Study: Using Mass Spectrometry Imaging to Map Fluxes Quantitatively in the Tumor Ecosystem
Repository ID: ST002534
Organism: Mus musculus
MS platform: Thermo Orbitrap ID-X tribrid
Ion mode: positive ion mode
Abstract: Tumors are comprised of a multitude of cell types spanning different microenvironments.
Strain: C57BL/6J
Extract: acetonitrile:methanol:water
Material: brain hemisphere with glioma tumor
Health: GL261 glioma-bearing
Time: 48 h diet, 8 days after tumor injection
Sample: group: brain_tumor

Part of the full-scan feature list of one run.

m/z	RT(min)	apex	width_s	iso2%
179.040	4.35	7.2e4	9	-
177.043	4.35	6.7e4	7	-
717.061	4.35	4.7e4	9	-
709.073	4.35	4.1e4	9	-
342.044	4.35	3.8e4	7	-
133.031	4.35	2.9e4	6	-
176.128	4.35	2.7e4	7	-
179.048	4.35	2.5e4	11	-
181.038	4.35	2.0e4	9	-
446.054	4.35	1.9e4	7	-
444.056	4.35	1.7e4	7	-
719.058	4.35	1.7e4	9	-
112.050	4.35	1.5e4	16	-
204.086	4.35	1.5e4	6	-
232.044	4.35	1.3e4	7	-
192.050	4.35	1.2e4	11	-
393.051	4.35	1.2e4	7	-
499.057	4.35	1.2e4	7	-
164.092	4.35	1.1e4	22	-
707.076	4.35	1.1e4	7	-
290.002	4.35	8.1e3	7	-
554.057	4.35	8.0e3	7	-
120.081	4.35	7.2e3	15	-
344.041	4.35	7.1e3	7	-
173.128	4.35	6.8e3	9	-
234.041	4.35	6.5e3	7	-
345.002	4.35	6.4e3	7	-
153.041	4.35	6.3e3	13	-
122.027	4.35	6.2e3	7	-
401.250	4.35	5.9e3	9	-
201.087	4.35	5.7e3	11	-
373.950	4.35	4.2e3	19	-
257.149	4.35	3.9e3	38	-
160.097	4.35	3.0e3	15	-
285.047	4.38	7.2e4	7	-
144.981	4.38	6.1e4	34	-
336.053	4.38	5.7e4	7	-
287.044	4.38	4.6e4	7	-
283.050	4.38	4.2e4	7	-
248.144	4.38	2.8e4	17	24
